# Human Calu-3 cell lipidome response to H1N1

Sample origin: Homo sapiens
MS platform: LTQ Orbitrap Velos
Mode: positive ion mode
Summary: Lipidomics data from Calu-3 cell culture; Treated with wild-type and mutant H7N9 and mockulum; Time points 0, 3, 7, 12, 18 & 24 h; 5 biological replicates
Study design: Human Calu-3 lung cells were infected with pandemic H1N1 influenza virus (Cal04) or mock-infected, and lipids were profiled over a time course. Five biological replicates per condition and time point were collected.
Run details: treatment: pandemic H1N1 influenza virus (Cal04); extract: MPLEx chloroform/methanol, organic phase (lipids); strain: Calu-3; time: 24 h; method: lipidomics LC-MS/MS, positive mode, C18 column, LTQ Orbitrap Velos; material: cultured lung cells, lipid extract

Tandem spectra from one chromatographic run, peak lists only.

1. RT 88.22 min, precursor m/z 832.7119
184.0215	100
814.7332	22
773.6902	10
355.1371	10
185.0192	9
815.7181	6
745.6514	6
772.7188	5
691.7977	4
186.1160	4
775.3076	4

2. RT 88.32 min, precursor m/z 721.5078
184.0802	100
703.1458	43
661.3027	36
704.2986	27
185.0693	18
595.4934	16
635.7914	10
665.5612	8
485.4126	8
664.9583	8
533.3796	8
465.3605	8
663.3976	7
662.5659	7
677.2042	6
689.4989	6
605.4086	6
633.4507	6

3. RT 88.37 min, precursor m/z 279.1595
261.1680	100
167.0379	57
219.2070	50
232.8778	43
201.2102	35
145.1576	33
163.1119	32
223.2568	32
221.2631	31
225.2260	28
238.1658	22
251.0338	17
156.0179	16
192.9027	16
216.1218	15
139.1395	14
183.1390	13
207.1779	13

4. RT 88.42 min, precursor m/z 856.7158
184.0063	100
797.7181	10
838.7001	4
592.5674	4
839.7030	3
796.8862	3

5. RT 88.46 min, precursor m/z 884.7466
184.0070	100
825.8905	11
824.6075	10
866.2998	10
867.7640	7
185.0575	7
866.9857	6
826.8232	4
599.6685	4
627.7246	3
602.5645	3
810.8053	3

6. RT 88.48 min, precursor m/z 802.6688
802.6715	100
184.0453	96
784.5421	14
785.6586	7
742.4874	5
759.6093	4
767.5627	4
617.7438	4
709.1991	3
745.3519	3
744.5160	3

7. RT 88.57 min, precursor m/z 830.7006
184.0324	100
812.8752	7
574.7432	5

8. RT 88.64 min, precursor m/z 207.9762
190.1572	100
165.0769	50
166.1235	47
191.1164	36
189.2188	34
145.0925	30
123.0739	23
148.0982	22
138.1618	19
150.0424	14
146.1893	14
134.1034	13

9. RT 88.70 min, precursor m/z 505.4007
487.4365	100
445.1300	37
488.3291	24
496.7890	16
447.2885	15
417.2633	7
460.7859	7
464.1283	6
477.1577	6
463.0091	6
470.3819	5
489.1508	5
461.7274	5
469.4108	4
446.2488	4
448.3257	4
221.0620	4
444.4352	4

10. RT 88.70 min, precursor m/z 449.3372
266.9836	100
304.9439	92
267.0067	87
224.9794	70
207.9725	57
264.9812	46
305.9212	46
123.9140	40
413.0416	39
407.1593	38
142.0107	36
95.0852	36
411.9937	36
125.1328	34

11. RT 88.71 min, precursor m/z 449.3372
431.3544	100
389.0814	48
391.0877	46
432.3737	22
290.2857	15
142.1337	15
291.1659	15
421.2509	12
405.3291	12
407.3579	12
179.0544	11
141.0195	11
403.4698	11
361.2725	10
334.8765	9
413.3874	9
389.9370	9
392.0570	8

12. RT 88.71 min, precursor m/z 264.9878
222.9767	100
264.9871	65
223.9782	53
224.9789	17
221.9926	7
247.9719	4

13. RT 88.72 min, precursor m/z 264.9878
247.2012	100
246.2119	23
205.0706	17
181.0966	16
223.0347	15
222.1606	14
163.0661	11
229.2265	11
167.0801	9
219.1452	9
209.1752	9
206.0970	8
218.1343	6
237.0907	6
165.1224	6
220.1163	5
109.0557	5
248.1991	5

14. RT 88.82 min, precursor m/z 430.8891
320.8941	100
318.9278	47
208.9030	9
413.3792	5
210.9960	4
343.1107	3

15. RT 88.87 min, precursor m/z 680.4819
662.4295	100
624.4274	83
663.4966	71
620.2780	40
595.0559	36
622.5909	24
584.4083	21
621.5721	20
606.1912	20
496.3463	19
437.4258	18
636.0113	14
608.3510	14
618.4869	13
651.3868	13
603.4387	11
393.2853	11
619.5825	9

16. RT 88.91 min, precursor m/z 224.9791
179.2171	100
152.9340	48
125.0809	44
183.1405	20
207.1138	19
168.2038	17
155.0921	16
183.9295	16
83.1139	14
104.9732	12
164.1259	12
161.1972	9
111.1036	8

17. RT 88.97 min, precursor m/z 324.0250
264.9873	100
264.0033	44
222.9765	17

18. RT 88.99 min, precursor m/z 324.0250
263.9760	100
264.9308	54
306.2290	17
305.3251	9
307.2111	8
266.1477	5
280.1381	3

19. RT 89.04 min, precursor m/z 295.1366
277.1952	100
225.0426	94
109.1013	92
178.9729	91
207.0990	89
138.0004	82
179.0259	81
95.0856	72
277.1608	69
123.0807	61
137.0959	60
180.9165	56
224.9781	54
207.9737	53
121.1013	52
277.1348	49
135.1169	47
149.1323	47

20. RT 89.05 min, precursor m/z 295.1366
277.2115	100
206.9750	19
235.0584	16
259.1515	14
237.1441	12
278.1989	11
249.1701	10
252.0954	9
253.0989	8
263.1385	7
123.1640	4
231.1124	4
267.1877	4
265.2086	3
111.0318	3

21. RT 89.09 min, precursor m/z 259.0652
241.2498	100
217.1256	69
199.1071	54
203.1212	30
185.1651	22
242.1596	17
240.2286	16
213.1085	16
227.1738	12
218.0818	11
147.0898	11
177.1042	10
183.1031	10
171.1289	10
215.0184	9
159.0916	9
133.1502	8
137.0853	8

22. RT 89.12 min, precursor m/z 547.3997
305.1380	100
193.0127	16
133.0860	10
263.0191	6
292.2338	4

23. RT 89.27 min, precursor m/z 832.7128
184.0208	100
185.0316	12
815.3682	11
814.5602	10
745.7479	9
773.6771	7
772.7188	5
186.0727	4
805.8280	4
747.0129	3
774.8256	3

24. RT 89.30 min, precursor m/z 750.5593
184.0730	100
400.9972	19
185.0770	17
398.9946	10
186.0776	7
399.9966	7
387.2897	4

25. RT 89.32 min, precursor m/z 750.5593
732.3719	100
184.0700	59
692.0521	57
665.2798	38
690.2233	36
707.5848	35
364.3624	30
591.4211	16
687.3440	15
718.4150	15
662.3854	14
390.3023	14
733.5145	13
185.0776	12
186.0881	12
562.0941	11
708.2374	11
653.3113	10

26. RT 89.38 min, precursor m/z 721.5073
183.9939	100
703.6732	46
661.5878	27
663.0435	14
702.8849	14
685.4856	13
595.4692	9
677.2078	9
679.3066	9
594.5728	8
686.4561	8
575.4626	8
609.4770	7
704.5909	7
185.0257	6
621.5565	6
632.6111	6
533.4568	6

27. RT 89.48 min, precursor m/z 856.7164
183.9952	100
797.6523	8
839.0081	7
839.8850	3

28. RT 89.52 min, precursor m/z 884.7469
183.9797	100
866.6708	24
867.7524	11
825.6898	11
797.6300	7
799.5925	6
701.5704	6
824.6825	6
826.5065	6
627.6205	5
504.2906	4
601.3307	4
781.7493	3

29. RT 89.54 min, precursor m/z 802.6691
184.0371	100
784.7423	17
546.4741	9
742.8005	7
766.7140	5
784.1157	4
786.0522	3
491.4335	3
560.3888	3
778.2708	3
185.0669	3

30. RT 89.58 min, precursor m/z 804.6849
183.9553	100
787.6478	28
786.6547	21
591.5591	7
745.7460	6
744.1433	5
760.5476	5
744.8573	5
761.7855	5
768.6301	4
763.6957	4
520.5671	4
759.6477	4
621.6996	4
715.1895	4
663.4728	3
527.8773	3

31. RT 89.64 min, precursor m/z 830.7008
184.0074	100
574.8347	7
812.7435	7
813.6287	4

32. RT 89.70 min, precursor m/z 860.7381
184.0498	100
800.6843	25
843.1738	22
185.0297	21
842.3390	19
843.8065	17
802.0889	14
803.0206	13
774.3038	12
852.2820	11
186.0531	10
675.6886	9
810.2588	9
524.2916	7
823.7284	6
822.9800	6
824.7123	6
574.6393	5

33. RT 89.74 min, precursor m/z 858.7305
183.9882	100
840.9154	9
185.0259	5
841.6791	5

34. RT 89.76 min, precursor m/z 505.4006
505.3984	100
487.4124	51
488.4254	25
445.2513	16
447.3517	15
496.7860	13
446.2367	10
419.7368	6
469.3737	5
277.2799	5
417.2811	4
443.5389	4
460.4406	4
347.2265	3
387.3600	3
475.2676	3
448.2321	3
431.4279	3

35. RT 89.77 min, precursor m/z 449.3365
431.2646	100
389.1970	57
391.1853	37
432.2587	33
290.0534	20
390.3419	13
417.2463	11
291.1410	11
406.0482	10
179.0609	7
408.2527	7
367.1175	7
375.2386	6
413.3519	6
323.2150	6
403.3082	6
392.3951	6
439.8046	5

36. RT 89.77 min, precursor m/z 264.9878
222.9765	100
264.9869	76
223.9781	46
224.9788	13
221.9925	8
247.9721	4

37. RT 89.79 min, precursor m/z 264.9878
247.2047	100
246.2916	27
205.1505	26
181.0411	15
222.2096	13
248.1519	13
223.2033	13
207.1157	12
209.1908	11
208.0978	9
163.1303	8
195.2202	7
179.1937	7
206.0756	6
141.1036	6
130.9816	6
165.9760	5
229.2663	4

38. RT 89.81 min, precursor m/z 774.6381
183.9713	100
731.6234	21
756.6820	14
757.5994	10
714.6492	6
730.4287	6
633.7422	5
700.3470	4

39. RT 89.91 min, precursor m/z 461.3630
443.3117	100
403.2779	65
444.3755	57
401.2333	51
289.1671	31
307.2064	20
405.2388	17
377.2340	14
425.4038	14
303.2744	14
452.9585	13
402.2808	12
321.3631	11
317.3956	10
373.3002	9
387.7003	9
372.2841	9
311.2093	8

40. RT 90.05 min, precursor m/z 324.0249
263.9728	100
264.9976	39
306.2279	23
305.3004	12
281.2509	6
280.0933	5
287.2357	5
266.2640	4
218.2165	4
236.1867	3

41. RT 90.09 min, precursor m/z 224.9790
207.2469	100
206.1953	34
140.1835	21
208.2196	20
183.0232	15
179.2153	14
122.9338	13
167.0365	9
121.1067	7
